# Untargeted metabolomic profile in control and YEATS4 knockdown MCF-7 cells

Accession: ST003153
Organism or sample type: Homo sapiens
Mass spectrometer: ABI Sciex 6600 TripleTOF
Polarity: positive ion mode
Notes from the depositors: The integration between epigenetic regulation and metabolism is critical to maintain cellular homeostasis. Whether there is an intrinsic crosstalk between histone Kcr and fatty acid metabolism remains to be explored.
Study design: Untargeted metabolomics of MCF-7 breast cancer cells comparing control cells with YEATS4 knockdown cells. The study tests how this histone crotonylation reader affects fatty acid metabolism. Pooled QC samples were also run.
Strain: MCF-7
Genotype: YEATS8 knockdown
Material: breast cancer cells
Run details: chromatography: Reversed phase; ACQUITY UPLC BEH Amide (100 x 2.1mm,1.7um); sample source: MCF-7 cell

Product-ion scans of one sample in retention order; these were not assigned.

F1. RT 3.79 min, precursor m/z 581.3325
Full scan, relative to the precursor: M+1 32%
- 563.322 (17)
- 461.003 (11)
- 427.333 (22)
- 409.317 (11)
- 339.302 (100)
- 317.083 (22)
- 265.262 (52)
- 247.260 (11)
- 155.020 (96)
- 121.101 (6)
- 111.122 (6)
- 110.087 (6)
- 109.035 (6)
- 98.984 (11)
- 97.079 (6)
- 83.089 (11)
- 81.074 (6)
- 69.071 (11)

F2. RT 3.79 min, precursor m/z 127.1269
- 110.074 (40)
- 85.080 (80)
- 81.051 (20)
- 68.052 (60)
- 65.038 (20)
- 59.942 (17)
- 59.049 (40)
- 58.057 (20)
- 56.969 (17)
- 56.049 (20)
- 54.907 (17)
- 54.038 (17)
- 44.942 (17)
- 44.050 (20)
- 43.915 (17)
- 43.032 (100)
- 42.036 (17)
- 41.038 (80)

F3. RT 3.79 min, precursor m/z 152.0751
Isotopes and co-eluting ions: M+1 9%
- 152.075 (22)
- 135.035 (29)
- 134.061 (18)
- 110.040 (18)
- 109.057 (4)
- 108.079 (7)
- 107.078 (100)
- 106.069 (14)
- 92.053 (7)
- 85.076 (4)
- 82.040 (4)
- 80.027 (4)
- 79.055 (4)
- 77.039 (11)
- 68.026 (4)
- 57.035 (4)
- 55.025 (4)
- 43.029 (11)

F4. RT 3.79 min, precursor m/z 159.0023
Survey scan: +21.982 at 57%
- 116.987 (5)
- 107.075 (8)
- 98.977 (100)
- 95.061 (5)
- 72.081 (5)
- 71.955 (14)
- 56.964 (5)
- 54.987 (28)

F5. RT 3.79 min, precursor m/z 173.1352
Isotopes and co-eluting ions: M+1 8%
- 173.135 (4)
- 127.126 (14)
- 86.098 (100)
- 73.066 (5)
- 69.072 (46)
- 59.062 (18)
- 44.049 (9)
- 42.035 (24)
- 41.039 (17)

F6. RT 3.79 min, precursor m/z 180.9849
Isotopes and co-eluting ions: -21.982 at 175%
- 98.978 (100)
- 54.987 (7)

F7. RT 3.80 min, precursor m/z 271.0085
- 227.086 (3)
- 219.091 (6)
- 198.983 (9)
- 176.092 (9)
- 175.092 (6)
- 166.078 (3)
- 152.075 (37)
- 150.059 (6)
- 149.078 (3)
- 134.064 (15)
- 128.992 (40)
- 116.988 (5)
- 100.996 (16)
- 98.978 (100)
- 71.954 (8)
- 56.966 (5)
- 54.987 (3)

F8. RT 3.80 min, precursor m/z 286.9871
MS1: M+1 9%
- 226.959 (6)
- 219.083 (6)
- 214.961 (100)
- 198.962 (44)
- 196.949 (25)
- 172.950 (13)
- 157.972 (3)
- 154.936 (45)
- 152.075 (13)
- 147.968 (3)
- 138.920 (3)
- 136.061 (3)
- 134.062 (6)
- 128.993 (6)
- 112.927 (6)
- 100.988 (3)
- 98.984 (6)
- 59.062 (3)

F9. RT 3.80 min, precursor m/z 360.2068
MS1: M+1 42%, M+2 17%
- 316.133 (25)
- 301.016 (25)
- 258.980 (25)
- 256.984 (37)
- 246.966 (25)
- 239.999 (25)
- 238.968 (25)
- 229.001 (50)
- 214.961 (100)
- 213.131 (37)
- 210.982 (50)
- 184.947 (37)
- 154.936 (37)
- 120.082 (25)
- 116.069 (25)
- 112.926 (25)
- 98.976 (25)
- 70.070 (37)

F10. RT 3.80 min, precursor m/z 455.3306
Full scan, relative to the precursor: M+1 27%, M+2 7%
- 294.297 (100)
- 256.980 (100)
- 254.961 (33)
- 251.722 (33)
- 236.950 (33)
- 232.971 (33)
- 219.187 (33)
- 214.957 (67)
- 201.964 (33)
- 198.960 (33)
- 194.930 (33)
- 191.076 (67)
- 184.080 (33)
- 173.048 (33)
- 137.142 (33)
- 134.051 (100)
- 116.037 (67)
- 105.064 (33)

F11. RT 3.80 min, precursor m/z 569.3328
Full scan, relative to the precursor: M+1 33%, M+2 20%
- 478.997 (100)
- 421.736 (33)
- 407.270 (33)
- 394.063 (33)
- 355.147 (33)
- 333.751 (33)
- 327.297 (67)
- 322.295 (67)
- 317.068 (33)
- 294.278 (33)
- 259.790 (33)
- 253.233 (33)
- 243.004 (33)
- 239.986 (33)
- 237.816 (33)
- 185.861 (33)
- 155.016 (33)
- 126.119 (33)

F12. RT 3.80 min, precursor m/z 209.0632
- 194.160 (100)
- 193.147 (50)
- 177.100 (50)
- 152.116 (50)
- 140.832 (50)
- 113.010 (50)
- 108.062 (50)
- 96.039 (43)
- 94.074 (50)
- 89.086 (43)
- 87.968 (43)
- 86.915 (43)
- 85.001 (43)
- 82.984 (50)
- 77.095 (50)
- 74.913 (43)
- 72.989 (43)
- 40.030 (43)

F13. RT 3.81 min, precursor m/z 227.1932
- 157.133 (35)
- 143.126 (23)
- 126.026 (23)
- 114.092 (46)
- 113.969 (23)
- 112.926 (46)
- 103.012 (23)
- 102.011 (12)
- 96.047 (12)
- 89.112 (12)
- 84.997 (35)
- 83.999 (12)
- 81.071 (12)
- 79.053 (12)
- 70.066 (100)
- 55.052 (23)
- 48.896 (12)
- 44.050 (12)

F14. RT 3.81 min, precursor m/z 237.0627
- 137.030 (22)
- 126.026 (34)
- 125.078 (63)
- 123.069 (11)
- 120.083 (11)
- 114.097 (11)
- 113.001 (11)
- 108.048 (45)
- 107.060 (11)
- 98.978 (11)
- 98.012 (11)
- 95.050 (11)
- 93.040 (11)
- 84.048 (100)
- 83.015 (11)
- 81.997 (11)
- 46.053 (11)
- 44.053 (11)

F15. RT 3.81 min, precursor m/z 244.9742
- 155.051 (16)
- 154.939 (27)
- 142.037 (30)
- 125.042 (16)
- 114.040 (16)
- 113.056 (100)
- 112.924 (16)
- 112.054 (97)
- 108.043 (8)
- 102.972 (53)
- 102.041 (20)
- 96.047 (8)
- 95.025 (16)
- 85.011 (12)
- 82.033 (12)
- 80.054 (12)
- 70.066 (20)
- 67.032 (8)

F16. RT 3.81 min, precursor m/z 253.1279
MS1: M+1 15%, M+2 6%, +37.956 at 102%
- 166.092 (13)
- 131.052 (13)
- 129.991 (13)
- 128.988 (26)
- 124.116 (13)
- 120.085 (100)
- 113.060 (13)
- 112.055 (19)
- 102.034 (6)
- 100.996 (26)
- 96.091 (13)
- 94.999 (6)
- 75.062 (6)
- 68.048 (6)
- 60.044 (32)
- 56.966 (19)
- 48.959 (6)
- 42.037 (6)

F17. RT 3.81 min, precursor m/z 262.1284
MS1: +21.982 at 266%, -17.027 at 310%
- 170.033 (40)
- 159.047 (40)
- 142.032 (40)
- 134.096 (20)
- 125.076 (20)
- 123.046 (40)
- 119.049 (40)
- 118.065 (40)
- 102.970 (40)
- 100.982 (40)
- 98.978 (100)
- 98.073 (80)
- 80.056 (20)
- 78.988 (40)
- 72.083 (20)
- 68.052 (20)
- 66.885 (20)
- 58.980 (20)

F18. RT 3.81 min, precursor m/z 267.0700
- 196.974 (33)
- 185.777 (33)
- 185.002 (33)
- 156.036 (33)
- 152.075 (33)
- 151.057 (33)
- 147.964 (67)
- 138.037 (33)
- 137.032 (33)
- 135.040 (33)
- 134.038 (67)
- 116.034 (33)
- 101.085 (33)
- 100.978 (33)
- 98.989 (33)
- 86.030 (67)
- 85.030 (100)
- 45.033 (33)

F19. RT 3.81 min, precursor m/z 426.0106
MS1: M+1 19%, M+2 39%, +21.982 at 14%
- 426.009 (100)
- 418.495 (50)
- 407.116 (100)
- 382.119 (50)
- 378.389 (50)
- 365.986 (50)
- 353.984 (50)
- 322.986 (50)
- 314.964 (50)
- 312.895 (50)
- 294.729 (50)
- 293.916 (50)
- 277.805 (43)
- 277.241 (43)
- 239.958 (50)
- 183.042 (50)
- 92.939 (50)
- 85.033 (50)

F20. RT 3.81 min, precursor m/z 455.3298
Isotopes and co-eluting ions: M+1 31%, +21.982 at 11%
- 322.307 (25)
- 294.287 (100)
- 278.921 (13)
- 265.268 (13)
- 256.975 (25)
- 221.839 (13)
- 207.170 (13)
- 194.060 (13)
- 191.070 (38)
- 173.059 (13)
- 161.135 (13)
- 145.067 (13)
- 134.049 (50)
- 116.035 (25)
- 97.100 (13)
- 95.087 (25)
- 88.039 (13)
- 67.058 (13)

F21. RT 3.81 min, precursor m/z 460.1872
- 460.182 (28)
- 369.995 (28)
- 327.966 (28)
- 287.132 (43)
- 279.969 (14)
- 265.266 (28)
- 260.960 (14)
- 243.199 (14)
- 243.096 (14)
- 217.072 (14)
- 189.059 (14)
- 169.098 (14)
- 168.182 (14)
- 156.080 (100)
- 110.077 (71)
- 104.054 (14)
- 93.905 (14)
- 59.064 (14)

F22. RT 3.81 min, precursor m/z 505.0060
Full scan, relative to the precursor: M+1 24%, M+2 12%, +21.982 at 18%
- 462.996 (19)
- 444.977 (85)
- 402.967 (19)
- 384.962 (46)
- 372.971 (28)
- 354.937 (100)
- 344.791 (9)
- 338.985 (19)
- 326.946 (9)
- 317.211 (9)
- 315.296 (9)
- 312.933 (37)
- 310.182 (9)
- 287.225 (9)
- 282.916 (9)
- 268.906 (19)
- 157.973 (9)
- 113.108 (9)

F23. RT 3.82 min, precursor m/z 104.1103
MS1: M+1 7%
- 104.110 (16)
- 78.983 (3)
- 73.082 (4)
- 70.975 (3)
- 69.020 (3)
- 61.983 (3)
- 60.083 (100)
- 59.907 (3)
- 59.076 (8)
- 58.067 (98)
- 57.934 (3)
- 56.051 (4)
- 46.901 (3)
- 45.037 (48)
- 44.051 (23)
- 43.017 (4)
- 42.039 (4)
- 41.064 (3)

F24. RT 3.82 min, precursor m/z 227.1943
- 157.137 (50)
- 155.048 (50)
- 150.975 (50)
- 126.027 (50)
- 114.089 (50)
- 112.927 (50)
- 103.007 (75)
- 98.975 (75)
- 83.979 (25)
- 81.047 (25)
- 72.080 (25)
- 70.065 (100)
- 69.028 (25)
- 64.968 (25)
- 60.084 (25)
- 58.068 (50)
- 57.036 (25)
- 55.019 (25)

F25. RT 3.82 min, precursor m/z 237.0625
- 191.096 (5)
- 139.951 (5)
- 137.035 (10)
- 127.042 (10)
- 126.021 (15)
- 125.075 (100)
- 124.046 (5)
- 123.072 (5)
- 120.082 (5)
- 113.004 (5)
- 111.073 (5)
- 108.047 (10)
- 107.056 (5)
- 84.048 (30)
- 80.049 (10)
- 69.052 (5)
- 56.055 (5)
- 52.914 (5)

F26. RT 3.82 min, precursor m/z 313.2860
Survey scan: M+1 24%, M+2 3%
- 199.982 (75)
- 198.975 (50)
- 180.983 (25)
- 168.970 (50)
- 153.049 (25)
- 148.041 (25)
- 137.048 (75)
- 136.064 (50)
- 123.029 (25)
- 97.100 (25)
- 95.084 (50)
- 91.058 (50)
- 85.103 (25)
- 83.093 (25)
- 71.090 (50)
- 69.073 (25)
- 67.056 (25)
- 57.072 (100)

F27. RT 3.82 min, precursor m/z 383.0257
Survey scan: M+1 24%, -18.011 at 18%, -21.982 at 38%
- 341.007 (40)
- 323.009 (40)
- 319.036 (40)
- 301.028 (40)
- 292.987 (100)
- 262.982 (40)
- 250.982 (100)
- 220.965 (40)
- 210.026 (60)
- 194.989 (20)
- 184.004 (20)
- 183.084 (20)
- 178.945 (20)
- 176.181 (20)
- 140.040 (20)
- 76.929 (20)
- 58.963 (20)
- 57.075 (20)

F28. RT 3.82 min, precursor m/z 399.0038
- 340.937 (33)
- 338.975 (76)
- 317.000 (100)
- 308.975 (33)
- 294.951 (17)
- 286.999 (17)
- 286.188 (17)
- 284.977 (17)
- 278.961 (17)
- 266.956 (87)
- 256.971 (42)
- 244.978 (33)
- 238.964 (33)
- 236.939 (25)
- 226.957 (49)
- 220.969 (17)
- 198.965 (25)
- 194.936 (25)

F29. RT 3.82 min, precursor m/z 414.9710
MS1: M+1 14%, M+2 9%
- 282.994 (67)
- 280.991 (67)
- 270.927 (67)
- 266.953 (33)
- 264.964 (33)
- 262.991 (33)
- 262.105 (33)
- 256.984 (100)
- 252.976 (33)
- 251.265 (33)
- 244.976 (33)
- 239.949 (33)
- 226.959 (33)
- 214.957 (33)
- 202.944 (33)
- 164.892 (33)
- 154.867 (33)
- 149.141 (33)

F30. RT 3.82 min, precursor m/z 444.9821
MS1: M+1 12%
- 384.970 (45)
- 354.945 (45)
- 330.948 (30)
- 312.930 (100)
- 296.967 (15)
- 296.077 (15)
- 286.968 (15)
- 282.940 (15)
- 281.208 (15)
- 270.913 (15)
- 256.964 (15)
- 247.014 (15)
- 243.044 (15)
- 240.912 (15)
- 234.895 (15)
- 173.004 (15)
- 89.863 (15)
- 73.051 (15)
